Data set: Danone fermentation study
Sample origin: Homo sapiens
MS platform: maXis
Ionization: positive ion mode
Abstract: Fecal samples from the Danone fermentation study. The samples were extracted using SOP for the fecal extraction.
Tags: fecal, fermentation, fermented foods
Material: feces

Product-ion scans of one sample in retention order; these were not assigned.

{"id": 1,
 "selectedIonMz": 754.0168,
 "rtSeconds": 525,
 "mz_values": [87.0432, 99.0792, 101.0969, 117.0896, 123.1153, 200.1224, 229.1426, 233.1732, 258.1660, 329.1884, 337.1072, 338.1066, 401.2300, 475.2923, 733.4951, 733.9850, 734.5011, 750.5040, 750.5476, 751.5428, 752.0405, 754.0134],
 "intensity_values": [95, 6, 5, 19, 6, 14, 11, 6, 8, 6, 100, 23, 6, 5, 17, 9, 6, 6, 8, 33, 20, 99]}

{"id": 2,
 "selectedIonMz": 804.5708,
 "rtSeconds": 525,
 "mz_values": [81.0293, 87.0425, 101.0952, 115.0782, 117.0899, 157.1251, 175.1330, 186.1259, 215.1459, 233.1729, 244.1670, 273.1855, 291.2136, 302.2142, 331.2244, 389.2492, 447.2983, 563.3804, 621.4178, 801.5463, 801.5900, 804.5775],
 "intensity_values": [19, 16, 13, 18, 100, 14, 91, 40, 37, 49, 32, 37, 25, 24, 14, 16, 15, 14, 18, 18, 23, 14]}

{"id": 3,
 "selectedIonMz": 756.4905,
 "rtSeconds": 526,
 "mz_values": [81.0278, 87.0431, 117.0892, 145.0841, 175.1304, 200.1195, 203.1294, 229.1436, 258.1615, 261.1708, 329.1978, 337.1036, 338.1076, 339.1133, 365.1396, 445.2305, 733.4919, 733.9850, 753.5637, 754.0153, 754.5193, 756.4924],
 "intensity_values": [2, 17, 3, 2, 2, 3, 4, 4, 4, 2, 2, 37, 5, 2, 3, 2, 3, 2, 3, 39, 39, 100]}

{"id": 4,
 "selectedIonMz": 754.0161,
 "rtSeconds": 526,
 "mz_values": [81.0304, 87.0426, 117.0900, 175.1303, 200.1282, 203.1262, 233.1737, 287.1935, 337.1047, 338.1039, 365.1385, 618.4042, 704.4695, 719.4880, 733.5021, 733.9914, 735.4790, 750.5251, 751.5544, 752.0289, 752.5070, 754.0150],
 "intensity_values": [8, 54, 5, 5, 5, 16, 7, 5, 100, 13, 6, 5, 9, 5, 7, 7, 4, 4, 36, 15, 9, 86]}

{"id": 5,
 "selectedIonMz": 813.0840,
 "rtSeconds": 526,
 "mz_values": [117.0906, 157.1062, 175.1288, 186.1245, 215.1451, 233.1777, 244.1669, 331.2190, 337.1075, 389.2490, 447.2940, 497.3611, 545.3661, 563.3785, 679.4636, 737.5051, 795.5411, 805.0713, 810.6050, 811.1030, 811.5553, 813.0858],
 "intensity_values": [37, 10, 17, 10, 13, 17, 16, 12, 9, 10, 13, 12, 8, 14, 21, 9, 8, 8, 10, 11, 13, 100]}

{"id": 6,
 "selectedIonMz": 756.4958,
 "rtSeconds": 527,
 "mz_values": [87.0432, 157.1230, 200.1227, 203.1235, 229.1398, 233.1140, 233.1740, 287.1900, 316.2058, 321.2397, 337.1058, 338.1086, 417.2590, 429.2963, 733.4761, 733.9986, 752.5693, 753.5162, 753.5807, 754.0168, 754.5137, 756.4934],
 "intensity_values": [17, 2, 4, 3, 3, 2, 2, 5, 2, 2, 30, 4, 3, 2, 4, 4, 2, 3, 4, 36, 23, 100]}

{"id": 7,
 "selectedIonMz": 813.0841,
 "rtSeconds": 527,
 "mz_values": [87.0429, 117.0908, 175.1319, 186.1262, 215.1436, 233.1743, 244.1634, 273.1907, 291.2146, 331.2273, 389.2634, 447.2927, 505.3374, 563.3798, 621.4214, 679.4639, 737.5007, 795.5381, 809.5938, 810.6060, 811.5339, 813.0887],
 "intensity_values": [13, 37, 24, 9, 13, 23, 14, 17, 11, 11, 9, 17, 12, 18, 16, 10, 16, 10, 9, 11, 11, 100]}

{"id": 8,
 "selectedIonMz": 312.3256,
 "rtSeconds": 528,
 "mz_values": [88.0768, 89.0567, 97.1010, 102.0934, 105.0346, 105.0667, 109.0954, 111.1123, 149.0590, 157.1161, 193.0794, 209.1926, 253.1213, 270.2822, 297.1040, 308.9143, 310.1344, 310.2002, 310.3096, 312.3268],
 "intensity_values": [2, 2, 2, 3, 4, 2, 1, 1, 21, 1, 1, 2, 2, 3, 1, 2, 2, 1, 5, 100]}

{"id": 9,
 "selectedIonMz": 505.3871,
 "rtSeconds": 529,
 "mz_values": [99.0393, 107.0467, 110.0969, 119.0763, 145.0972, 205.1089, 220.1695, 248.9999, 252.8782, 316.8618, 335.8350, 365.1379, 457.2829, 458.2796, 486.3984, 502.2660, 502.4254, 503.2827, 503.3282, 503.3876, 503.4305, 505.3837],
 "intensity_values": [4, 4, 3, 3, 3, 3, 3, 4, 4, 3, 4, 7, 4, 5, 3, 5, 9, 35, 6, 6, 10, 100]}

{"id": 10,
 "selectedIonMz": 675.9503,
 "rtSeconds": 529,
 "mz_values": [87.0411, 99.0794, 101.0950, 147.1200, 157.1212, 264.1785, 280.2317, 299.2517, 337.1046, 338.1083, 357.2811, 358.2756, 365.0819, 365.1375, 366.1385, 417.2224, 672.9676, 673.3907, 673.4709, 673.9656, 675.9525],
 "intensity_values": [9, 8, 4, 4, 12, 7, 5, 12, 63, 5, 19, 7, 6, 100, 14, 7, 14, 7, 37, 5, 48]}

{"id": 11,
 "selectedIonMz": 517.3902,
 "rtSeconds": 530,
 "mz_values": [109.1014, 139.0745, 146.1063, 157.0779, 164.8792, 172.0723, 189.0958, 195.1578, 196.1393, 233.1166, 234.1203, 235.1306, 249.1488, 251.1173, 252.1345, 270.3078, 420.2344, 514.3716, 515.2748, 515.3552, 515.4599, 517.3872],
 "intensity_values": [3, 3, 3, 3, 3, 3, 5, 4, 3, 49, 6, 14, 4, 4, 3, 3, 3, 3, 3, 33, 4, 100]}

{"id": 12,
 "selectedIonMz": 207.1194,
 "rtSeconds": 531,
 "mz_values": [83.0601, 124.0855, 132.0591, 148.0602, 148.0870, 149.0690, 150.0702, 151.0671, 164.1210, 165.1136, 166.0987, 166.1293],
 "intensity_values": [8, 36, 6, 5, 83, 10, 6, 5, 5, 100, 22, 5]}

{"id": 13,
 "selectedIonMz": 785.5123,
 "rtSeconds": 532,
 "mz_values": [87.0423, 115.0756, 117.0928, 151.1097, 175.1331, 203.1280, 252.1618, 258.1675, 365.1344, 488.3128, 734.4968, 762.5118, 763.0306, 781.5576, 781.6075, 782.5322, 782.5873, 782.9425, 783.0339, 783.4468, 783.5488, 785.5157],
 "intensity_values": [31, 4, 5, 3, 4, 4, 4, 4, 11, 3, 4, 6, 3, 8, 4, 4, 3, 3, 27, 3, 41, 100]}

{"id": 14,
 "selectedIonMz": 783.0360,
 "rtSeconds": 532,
 "mz_values": [81.0288, 87.0427, 100.9502, 115.0744, 126.0209, 195.1540, 203.1269, 337.1028, 365.1353, 417.2463, 515.3365, 679.4610, 762.5199, 763.0094, 763.5170, 779.5165, 779.5648, 780.5254, 780.5678, 781.0594, 781.5168, 783.0324],
 "intensity_values": [9, 76, 12, 9, 8, 10, 13, 22, 22, 10, 9, 8, 15, 9, 12, 14, 31, 15, 23, 18, 21, 100]}

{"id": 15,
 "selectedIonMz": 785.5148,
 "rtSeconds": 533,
 "mz_values": [81.0311, 87.0428, 117.0901, 200.1185, 203.1305, 229.1441, 233.1755, 256.1701, 337.1105, 341.1902, 365.1331, 445.2239, 469.3261, 762.5040, 763.0164, 763.5139, 781.5667, 782.5624, 782.8489, 783.0400, 783.5449, 785.5176],
 "intensity_values": [5, 24, 2, 3, 3, 7, 3, 2, 6, 2, 6, 2, 2, 7, 7, 3, 3, 6, 2, 36, 27, 100]}

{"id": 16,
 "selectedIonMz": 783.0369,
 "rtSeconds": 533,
 "mz_values": [81.0306, 87.0427, 99.0793, 117.0848, 147.1155, 161.1324, 203.1283, 233.1683, 255.1580, 461.2852, 465.3833, 503.3131, 707.4579, 733.4831, 762.5075, 763.0120, 763.5104, 779.0236, 779.5253, 780.5664, 781.0546, 783.0424],
 "intensity_values": [11, 45, 9, 7, 6, 6, 20, 10, 6, 6, 10, 6, 6, 9, 15, 10, 10, 7, 26, 31, 23, 100]}

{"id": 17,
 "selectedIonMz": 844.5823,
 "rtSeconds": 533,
 "mz_values": [81.0297, 87.0450, 115.0775, 117.0897, 175.1354, 186.1233, 215.1371, 291.2203, 331.1823, 365.1373, 505.3307, 763.4102, 834.1057, 840.5787, 840.6450, 840.9034, 841.1014, 841.5776, 842.0220, 842.1065, 842.6091, 844.5786],
 "intensity_values": [5, 3, 3, 7, 7, 4, 2, 3, 2, 13, 2, 2, 3, 2, 3, 4, 3, 11, 3, 17, 20, 100]}

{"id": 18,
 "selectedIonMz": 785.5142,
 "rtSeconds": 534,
 "mz_values": [87.0435, 117.0890, 175.1314, 200.1245, 203.1225, 241.1046, 255.1589, 258.1588, 341.1957, 704.4966, 720.5146, 762.5115, 763.0164, 763.5202, 764.0112, 781.5670, 782.5327, 783.0381, 783.2021, 783.5366, 783.8486, 785.5154],
 "intensity_values": [26, 4, 3, 4, 3, 2, 2, 3, 3, 2, 3, 8, 6, 3, 2, 4, 3, 41, 2, 33, 2, 100]}

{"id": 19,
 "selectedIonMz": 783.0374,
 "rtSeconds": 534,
 "mz_values": [81.0321, 87.0435, 203.1359, 287.1865, 319.2180, 365.1348, 371.2370, 487.3691, 719.5144, 733.4919, 735.5025, 761.4385, 762.4462, 762.5037, 763.0253, 763.5187, 765.5015, 779.4514, 779.5128, 780.5490, 781.0628, 783.0358],
 "intensity_values": [13, 100, 12, 8, 7, 14, 10, 9, 12, 9, 7, 11, 14, 23, 16, 17, 7, 12, 16, 29, 16, 89]}

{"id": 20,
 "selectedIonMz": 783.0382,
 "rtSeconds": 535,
 "mz_values": [81.0320, 87.0432, 101.0686, 157.1242, 203.1286, 229.1398, 258.1618, 284.7056, 287.1839, 321.2383, 720.4904, 733.4756, 761.4467, 762.4461, 762.5072, 763.0080, 763.5067, 779.5005, 779.5698, 780.5513, 781.0701, 783.0359],
 "intensity_values": [6, 54, 8, 9, 17, 8, 10, 6, 8, 7, 6, 10, 8, 7, 15, 20, 7, 13, 20, 11, 13, 100]}

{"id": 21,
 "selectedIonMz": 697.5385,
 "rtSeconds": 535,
 "mz_values": [101.0715, 107.0824, 117.0886, 175.1319, 233.1766, 255.2100, 273.2037, 291.2245, 323.2560, 337.1023, 339.2730, 358.2786, 359.2868, 397.2237, 397.2712, 414.2962, 415.2877, 574.3908, 695.4488, 695.5262, 695.9691, 697.5417],
 "intensity_values": [1, 1, 2, 2, 1, 1, 1, 1, 2, 2, 2, 3, 1, 1, 1, 2, 2, 1, 2, 5, 2, 100]}

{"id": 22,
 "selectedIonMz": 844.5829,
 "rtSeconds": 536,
 "mz_values": [117.0905, 157.1184, 175.1304, 215.1501, 233.1790, 244.1634, 255.1535, 273.1893, 313.1986, 387.2342, 389.2444, 505.3300, 621.4209, 738.5172, 834.0856, 841.1010, 841.2281, 841.5870, 842.1115, 842.5196, 842.6100, 844.5849],
 "intensity_values": [5, 1, 3, 1, 1, 2, 2, 1, 2, 2, 3, 2, 1, 1, 1, 1, 2, 2, 16, 2, 16, 100]}

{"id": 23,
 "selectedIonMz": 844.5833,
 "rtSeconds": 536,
 "mz_values": [99.0812, 117.0905, 172.0699, 175.1316, 215.1408, 233.1725, 244.1606, 302.2123, 302.7083, 331.2154, 389.2597, 505.3312, 563.3764, 737.5027, 834.0944, 841.0994, 841.2296, 841.5950, 842.1071, 842.2865, 842.6036, 844.5825],
 "intensity_values": [1, 5, 2, 2, 2, 1, 2, 1, 2, 1, 1, 2, 2, 1, 3, 2, 1, 6, 17, 1, 17, 100]}

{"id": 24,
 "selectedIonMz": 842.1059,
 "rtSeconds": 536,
 "mz_values": [87.0457, 117.0909, 175.1366, 176.1360, 186.1267, 215.1442, 233.1750, 244.1693, 273.1786, 313.1969, 331.2247, 365.1369, 447.2920, 621.4291, 679.4509, 737.4955, 795.5541, 833.6027, 839.5586, 839.6377, 840.1360, 842.1019],
 "intensity_values": [6, 27, 17, 6, 7, 7, 14, 7, 6, 9, 9, 9, 7, 8, 6, 6, 9, 9, 14, 12, 8, 100]}

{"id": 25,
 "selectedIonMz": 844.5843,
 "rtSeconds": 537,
 "mz_values": [115.0741, 117.0898, 175.1305, 186.1237, 215.1447, 244.1638, 273.1857, 360.2513, 389.2561, 503.3171, 505.3455, 737.4998, 834.1017, 841.0939, 841.2463, 841.5598, 841.6073, 841.8992, 842.1021, 842.5125, 842.6037, 844.5836],
 "intensity_values": [1, 4, 2, 2, 2, 1, 2, 1, 1, 1, 1, 1, 2, 1, 1, 3, 3, 1, 21, 1, 22, 100]}

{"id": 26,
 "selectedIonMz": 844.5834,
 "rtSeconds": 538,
 "mz_values": [117.0905, 157.1220, 175.1333, 215.1447, 233.1725, 244.1654, 273.1892, 302.2079, 371.2329, 389.2521, 447.2935, 505.3380, 563.3732, 621.4166, 795.5537, 833.5824, 834.0945, 841.2380, 841.5803, 842.1080, 842.6074, 844.5825],
 "intensity_values": [4, 1, 3, 1, 2, 2, 2, 2, 1, 1, 1, 2, 2, 2, 1, 1, 2, 1, 3, 23, 20, 100]}

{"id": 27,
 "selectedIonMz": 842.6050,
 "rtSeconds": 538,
 "mz_values": [81.0304, 117.0910, 175.1320, 215.1464, 233.1770, 244.1644, 337.1108, 389.2514, 447.2975, 506.3372, 563.3757, 621.4136, 679.4614, 795.5449, 833.5894, 839.5827, 839.6225, 840.1201, 840.6310, 840.9084, 841.0815, 842.6030],
 "intensity_values": [7, 27, 17, 11, 10, 11, 9, 11, 14, 7, 10, 16, 15, 10, 7, 9, 10, 10, 8, 11, 7, 100]}

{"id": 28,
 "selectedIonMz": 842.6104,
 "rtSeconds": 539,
 "mz_values": [101.0945, 115.0740, 117.0911, 157.1236, 175.1313, 233.1718, 302.2101, 331.2309, 447.2936, 563.3770, 621.4146, 679.4710, 737.5070, 795.5531, 833.5881, 834.1044, 839.6237, 840.1260, 840.6233, 840.8950, 841.0977, 842.6010],
 "intensity_values": [13, 11, 33, 9, 24, 24, 23, 15, 19, 16, 12, 17, 16, 16, 12, 15, 16, 12, 13, 11, 11, 100]}

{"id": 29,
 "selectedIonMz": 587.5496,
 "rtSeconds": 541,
 "mz_values": [117.0905, 174.1511, 265.2564, 266.2878, 284.2949, 301.1414, 302.3066, 307.1881, 411.3623, 412.3685, 413.4435, 530.5320, 548.5396, 549.5495, 566.5484, 567.5557, 568.5571, 584.5649, 585.4146, 585.5104, 585.5602, 587.5507],
 "intensity_values": [1, 1, 1, 2, 3, 2, 2, 1, 8, 3, 1, 1, 6, 2, 12, 4, 1, 2, 3, 1, 2, 100]}

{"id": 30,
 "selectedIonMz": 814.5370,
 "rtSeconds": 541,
 "mz_values": [87.0429, 115.0744, 117.0901, 175.1317, 229.1434, 233.1781, 285.2157, 365.1382, 383.2668, 467.8102, 496.8341, 563.3777, 652.5917, 791.5372, 792.0378, 810.5752, 811.5603, 811.6078, 812.0604, 812.5558, 812.6299, 814.5383],
 "intensity_values": [23, 7, 11, 4, 5, 6, 5, 4, 5, 5, 4, 5, 4, 7, 7, 8, 5, 11, 25, 31, 8, 100]}

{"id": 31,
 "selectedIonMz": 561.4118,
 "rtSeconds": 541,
 "mz_values": [281.2949, 282.2800, 283.2833, 299.3076, 309.3254, 310.3109, 311.3123, 327.3391, 559.3835, 559.5223, 561.4127],
 "intensity_values": [18, 100, 10, 15, 15, 93, 5, 15, 13, 6, 38]}

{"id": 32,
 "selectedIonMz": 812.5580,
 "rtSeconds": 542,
 "mz_values": [87.0434, 88.0457, 99.0807, 101.0950, 117.0894, 157.1228, 175.1312, 203.1235, 258.1632, 261.1676, 287.1867, 371.2373, 563.3802, 583.4022, 791.5259, 792.0400, 792.5417, 809.6091, 809.9990, 810.0757, 810.6021, 812.5615],
 "intensity_values": [80, 11, 12, 9, 26, 18, 12, 10, 10, 11, 13, 17, 16, 9, 30, 22, 17, 35, 9, 22, 21, 100]}

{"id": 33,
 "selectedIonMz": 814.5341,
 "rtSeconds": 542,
 "mz_values": [87.0430, 99.0789, 115.0754, 200.1188, 203.1271, 229.1432, 258.1657, 337.1038, 564.3915, 679.4643, 762.5255, 763.0180, 791.5316, 792.0391, 810.5676, 811.6215, 812.0589, 812.5614, 814.5338],
 "intensity_values": [18, 2, 2, 2, 2, 4, 2, 4, 2, 3, 2, 2, 8, 4, 3, 4, 38, 47, 100]}

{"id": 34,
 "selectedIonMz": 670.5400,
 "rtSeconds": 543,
 "mz_values": [87.0423, 119.0812, 163.0773, 175.1299, 186.1282, 191.1390, 278.2493, 296.2561, 311.2999, 349.2620, 374.2975, 413.2832, 587.5595, 652.5162, 667.1223, 667.4603, 667.5195, 668.0049, 668.4762, 668.5007, 668.9503, 670.5409],
 "intensity_values": [2, 1, 1, 2, 2, 1, 2, 5, 1, 1, 2, 2, 1, 2, 1, 3, 2, 1, 2, 2, 1, 100]}

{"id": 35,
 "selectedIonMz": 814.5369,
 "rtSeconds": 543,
 "mz_values": [87.0430, 117.0913, 203.1272, 233.1697, 261.1722, 337.1006, 389.2530, 417.2529, 763.5128, 791.5317, 792.0244, 792.5259, 810.5956, 811.6198, 811.9805, 812.0613, 812.5600, 812.6367, 812.9449, 814.5355],
 "intensity_values": [16, 3, 3, 2, 3, 2, 2, 2, 2, 7, 3, 3, 2, 4, 2, 38, 40, 4, 2, 100]}

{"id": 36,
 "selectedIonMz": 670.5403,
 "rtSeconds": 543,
 "mz_values": [98.1115, 161.1319, 166.1216, 168.1751, 173.1545, 229.1528, 278.2442, 296.2589, 298.2784, 299.2690, 311.1944, 311.2982, 374.3109, 405.2896, 463.3719, 652.5317, 652.5798, 666.9681, 667.4525, 667.4937, 668.5035, 670.5413],
 "intensity_values": [1, 1, 1, 1, 1, 1, 1, 3, 1, 1, 1, 1, 2, 1, 1, 2, 1, 1, 1, 3, 1, 100]}

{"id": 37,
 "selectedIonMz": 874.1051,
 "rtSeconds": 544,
 "mz_values": [117.0931, 175.1305, 186.1250, 233.1732, 244.1626, 248.1692, 349.2478, 496.3363, 561.4074, 563.4256, 680.4647, 716.6360, 822.2449, 869.6880, 870.6125, 870.6655, 871.0336, 871.1251, 871.6281, 872.1450, 872.5874, 874.1064],
 "intensity_values": [11, 8, 5, 3, 3, 3, 3, 3, 3, 4, 3, 3, 3, 3, 7, 3, 3, 20, 18, 11, 15, 100]}

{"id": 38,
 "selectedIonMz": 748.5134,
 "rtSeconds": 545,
 "mz_values": [87.0424, 99.0773, 101.0979, 108.0847, 117.0898, 157.1194, 175.1333, 195.1493, 206.1379, 233.1781, 235.1594, 371.2420, 505.3361, 744.8447, 745.1744, 745.5163, 745.6010, 745.8435, 746.0529, 746.1807, 746.5353, 748.5143],
 "intensity_values": [16, 7, 7, 12, 12, 9, 17, 9, 8, 9, 7, 8, 12, 40, 74, 60, 7, 45, 7, 16, 34, 100]}

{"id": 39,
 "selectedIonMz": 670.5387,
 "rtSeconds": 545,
 "mz_values": [87.0427, 101.0686, 161.1340, 173.1379, 180.1756, 182.1566, 233.1742, 296.2584, 297.2571, 317.1727, 337.1073, 365.1404, 374.3215, 375.2971, 573.4811, 652.5326, 666.9954, 667.4846, 667.7147, 668.1296, 668.4825, 670.5406],
 "intensity_values": [2, 2, 1, 1, 1, 1, 1, 5, 2, 1, 2, 1, 1, 1, 1, 2, 1, 6, 1, 2, 3, 100]}

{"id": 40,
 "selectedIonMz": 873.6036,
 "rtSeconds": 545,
 "mz_values": [81.0294, 117.0893, 186.1246, 233.1720, 244.1674, 273.1907, 563.4148, 583.3922, 621.4247, 679.4570, 737.5058, 785.5198, 786.5284, 822.9076, 862.6113, 869.6250, 870.1141, 870.6263, 871.1240, 871.6255, 871.8320, 873.6028],
 "intensity_values": [4, 7, 3, 3, 4, 5, 2, 2, 2, 2, 3, 2, 2, 2, 2, 3, 4, 2, 17, 15, 2, 100]}

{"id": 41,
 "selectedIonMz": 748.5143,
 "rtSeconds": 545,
 "mz_values": [87.0427, 99.0814, 101.0952, 115.0739, 117.0902, 157.1212, 166.1314, 175.1332, 233.1724, 235.1591, 264.1790, 349.2578, 405.1997, 679.4716, 744.8395, 745.1787, 745.5107, 745.8429, 746.0367, 746.1989, 746.5424, 748.5182],
 "intensity_values": [18, 14, 10, 9, 38, 14, 9, 17, 9, 10, 8, 8, 10, 9, 18, 80, 57, 12, 21, 9, 43, 100]}

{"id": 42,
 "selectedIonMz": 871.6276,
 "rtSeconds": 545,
 "mz_values": [81.0320, 101.0956, 117.0892, 157.1200, 175.1347, 207.1143, 215.1325, 311.2238, 331.2228, 365.1363, 371.2423, 383.2593, 582.8844, 583.8944, 592.4089, 795.5297, 853.5863, 867.5994, 868.6179, 869.5753, 869.6284, 871.6346],
 "intensity_values": [20, 14, 44, 15, 38, 14, 14, 12, 18, 18, 13, 14, 12, 14, 12, 13, 13, 22, 21, 13, 30, 100]}

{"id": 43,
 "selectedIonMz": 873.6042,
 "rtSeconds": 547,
 "mz_values": [81.0297, 115.0752, 117.0900, 175.1344, 215.1446, 233.1721, 331.2266, 389.2493, 505.3337, 563.3856, 679.4585, 737.5012, 786.0088, 795.5414, 822.5738, 862.6116, 869.6520, 870.1049, 870.6294, 871.1276, 871.6287, 873.6047],
 "intensity_values": [2, 2, 6, 4, 2, 3, 2, 1, 2, 1, 2, 2, 1, 2, 1, 1, 1, 2, 3, 21, 26, 100]}

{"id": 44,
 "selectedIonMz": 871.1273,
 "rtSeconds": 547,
 "mz_values": [99.0784, 101.0961, 117.0894, 157.1238, 175.1314, 186.1233, 233.1722, 244.1685, 365.1308, 447.3098, 505.3396, 563.3718, 621.4203, 679.4597, 737.5221, 867.5760, 867.7114, 868.5467, 868.6411, 869.1544, 869.5895, 871.1245],
 "intensity_values": [8, 7, 30, 13, 24, 8, 14, 9, 9, 10, 11, 8, 18, 7, 8, 9, 10, 7, 21, 10, 12, 100]}

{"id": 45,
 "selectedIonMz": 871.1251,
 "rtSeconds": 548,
 "mz_values": [99.0806, 115.0720, 117.0897, 175.1343, 186.1227, 215.1464, 233.1731, 244.1658, 273.1860, 331.2177, 389.2542, 447.2808, 563.3734, 621.4153, 679.4700, 737.4989, 863.1112, 867.5458, 867.6236, 868.6512, 869.1589, 871.1244],
 "intensity_values": [5, 5, 25, 12, 6, 6, 13, 7, 6, 5, 8, 8, 8, 8, 7, 6, 6, 6, 5, 17, 14, 100]}

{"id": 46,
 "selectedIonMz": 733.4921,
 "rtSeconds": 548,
 "mz_values": [87.0424, 99.0790, 101.0966, 115.0745, 117.0920, 157.1213, 175.1344, 206.1431, 233.1757, 235.1612, 337.1039, 351.2322, 421.2414, 495.4549, 710.4879, 711.5139, 729.5093, 730.5353, 730.5975, 731.0104, 731.5098, 733.4895],
 "intensity_values": [6, 6, 6, 6, 18, 11, 10, 9, 10, 13, 7, 6, 5, 7, 6, 6, 6, 12, 6, 31, 41, 100]}

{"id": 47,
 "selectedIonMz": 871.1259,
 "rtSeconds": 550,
 "mz_values": [99.0808, 117.0899, 175.1337, 233.1733, 273.1892, 331.2326, 360.2481, 389.2518, 445.2781, 447.2923, 505.3344, 563.3792, 621.4196, 679.4611, 737.5090, 795.5483, 796.5455, 853.5758, 868.6550, 869.1405, 869.5730, 871.1260],
 "intensity_values": [11, 36, 13, 16, 8, 10, 8, 11, 10, 18, 8, 10, 11, 11, 9, 10, 8, 10, 16, 14, 9, 100]}

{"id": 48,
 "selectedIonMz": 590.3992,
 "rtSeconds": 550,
 "mz_values": [233.1752, 305.1689, 310.3110, 409.2644, 585.4200, 587.4224, 587.5483, 588.3945, 588.5511, 590.4000],
 "intensity_values": [4, 5, 9, 4, 6, 11, 100, 11, 46, 90]}

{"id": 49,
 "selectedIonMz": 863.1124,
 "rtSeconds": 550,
 "mz_values": [99.0802, 101.0942, 115.0756, 117.0894, 175.1328, 186.1241, 215.1463, 233.1750, 244.1678, 273.1872, 302.2082, 331.2291, 349.2590, 360.2492, 407.3035, 447.2910, 505.3415, 563.3849, 621.4176, 679.4554, 737.4952, 795.5416],
 "intensity_values": [31, 27, 28, 93, 100, 70, 54, 51, 52, 68, 47, 24, 17, 17, 18, 22, 22, 30, 32, 18, 21, 21]}

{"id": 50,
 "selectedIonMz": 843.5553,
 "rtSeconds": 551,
 "mz_values": [81.0294, 87.0427, 99.0800, 117.0910, 203.1271, 229.1445, 258.1646, 287.1860, 820.5507, 821.0492, 821.5567, 839.5887, 840.5611, 840.6075, 840.9088, 841.0795, 841.2274, 841.5792, 841.9100, 843.5588],
 "intensity_values": [3, 11, 2, 3, 4, 3, 2, 2, 5, 6, 3, 3, 3, 3, 4, 41, 7, 36, 5, 100]}

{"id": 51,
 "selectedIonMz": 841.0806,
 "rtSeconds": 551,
 "mz_values": [81.0282, 87.0431, 101.0969, 145.0866, 157.1218, 203.1345, 258.1624, 261.1653, 649.4121, 791.5285, 820.5643, 821.0497, 821.5624, 822.0572, 837.0937, 837.5270, 837.5932, 838.2486, 838.5994, 839.0974, 839.2459, 841.0750],
 "intensity_values": [8, 66, 7, 11, 8, 16, 9, 12, 9, 8, 27, 29, 12, 8, 10, 8, 16, 8, 19, 11, 16, 100]}

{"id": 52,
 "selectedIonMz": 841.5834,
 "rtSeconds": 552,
 "mz_values": [87.0423, 88.0464, 117.0890, 145.0867, 200.1186, 203.1246, 261.1684, 415.2457, 417.2550, 429.2840, 763.4922, 820.5601, 821.0480, 821.5529, 822.0541, 822.5569, 837.5761, 838.5917, 839.1022, 839.5893, 839.9283, 841.5773],
 "intensity_values": [60, 5, 6, 9, 6, 12, 8, 5, 8, 6, 5, 26, 15, 16, 6, 7, 6, 21, 27, 19, 12, 100]}

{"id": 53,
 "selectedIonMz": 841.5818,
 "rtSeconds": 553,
 "mz_values": [81.0279, 87.0429, 88.0469, 117.0905, 175.1293, 200.1179, 203.1261, 320.2140, 337.1043, 365.1315, 417.2430, 471.9213, 768.5418, 791.5236, 792.0157, 820.5586, 821.0525, 822.0603, 838.6031, 839.1089, 839.5859, 841.5829],
 "intensity_values": [4, 47, 5, 10, 4, 8, 13, 4, 4, 5, 5, 4, 5, 6, 5, 16, 15, 6, 17, 11, 10, 100]}

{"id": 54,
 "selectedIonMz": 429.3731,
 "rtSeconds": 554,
 "mz_values": [97.1037, 137.0973, 149.0945, 163.1105, 165.0508, 165.0903, 166.0910, 167.0688, 175.1115, 177.0846, 187.1476, 191.1048, 192.1127, 205.1241, 220.1425, 233.1559, 275.1971, 427.2167, 427.3062, 427.3546, 427.3972, 429.3748],
 "intensity_values": [4, 6, 5, 6, 4, 45, 7, 9, 6, 10, 4, 5, 8, 8, 4, 5, 4, 4, 38, 6, 4, 100]}

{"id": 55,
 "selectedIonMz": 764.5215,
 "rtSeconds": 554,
 "mz_values": [87.0442, 99.0781, 101.0714, 101.0945, 117.0892, 175.1317, 233.1738, 305.8692, 389.2479, 467.3077, 505.3334, 525.3442, 545.3611, 563.3830, 737.5018, 761.5646, 761.8592, 762.1942, 762.5267, 762.8754, 763.0114, 764.5267],
 "intensity_values": [6, 6, 6, 5, 9, 10, 4, 4, 7, 10, 4, 4, 4, 5, 9, 6, 5, 5, 20, 17, 8, 100]}

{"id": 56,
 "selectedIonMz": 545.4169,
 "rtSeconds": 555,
 "mz_values": [108.0851, 117.0911, 135.0999, 149.1322, 158.1182, 215.1266, 230.1628, 233.1154, 234.1154, 235.1312, 241.1957, 261.1451, 386.3776, 387.3803, 400.3981, 474.3498, 524.3895, 527.4761, 542.4301, 543.4019, 543.4914, 545.4160],
 "intensity_values": [2, 4, 2, 2, 3, 2, 2, 38, 3, 4, 2, 3, 9, 4, 2, 2, 2, 2, 5, 8, 3, 100]}

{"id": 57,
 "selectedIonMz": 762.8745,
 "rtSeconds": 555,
 "mz_values": [87.0439, 99.0798, 101.0698, 101.0949, 157.1230, 175.1351, 186.1236, 206.1378, 286.8567, 325.2141, 331.2353, 380.2444, 467.3064, 563.3720, 583.9135, 621.4207, 679.4628, 737.5038, 759.5174, 760.0433, 760.5298, 762.8757],
 "intensity_values": [56, 40, 26, 32, 55, 40, 33, 23, 28, 31, 22, 31, 23, 30, 26, 22, 29, 27, 30, 46, 43, 100]}

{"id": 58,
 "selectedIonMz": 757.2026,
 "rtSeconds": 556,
 "mz_values": [87.0418, 99.0794, 101.0947, 115.0751, 117.0901, 157.1225, 175.1323, 186.1243, 233.1744, 244.1647, 267.1750, 389.2583, 409.2690, 438.2899, 447.2948, 467.3132, 496.3322, 525.3452, 621.4218, 679.4724, 754.5164, 755.5403],
 "intensity_values": [53, 82, 46, 44, 100, 55, 95, 51, 45, 38, 49, 52, 38, 54, 43, 71, 37, 40, 39, 39, 39, 48]}

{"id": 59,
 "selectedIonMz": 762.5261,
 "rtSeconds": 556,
 "mz_values": [81.0292, 87.0437, 99.0791, 101.0720, 117.0902, 157.1223, 175.1336, 177.1199, 206.1394, 273.1847, 291.2220, 305.8728, 438.2881, 467.3062, 496.3351, 525.3603, 563.3815, 679.4548, 756.8600, 760.0345, 760.5394, 762.5182],
 "intensity_values": [16, 30, 43, 15, 49, 35, 31, 16, 15, 15, 14, 16, 24, 25, 27, 16, 22, 19, 22, 39, 24, 100]}

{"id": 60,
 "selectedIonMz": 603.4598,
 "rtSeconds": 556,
 "mz_values": [81.0343, 117.0885, 175.1384, 215.1487, 233.1191, 273.1859, 301.2494, 307.1852, 317.1735, 317.2122, 318.1709, 319.1887, 320.1890, 365.1394, 600.4470, 601.4456, 601.5115, 603.4606],
 "intensity_values": [5, 12, 6, 4, 5, 8, 5, 4, 30, 5, 4, 100, 14, 6, 11, 34, 20, 74]}
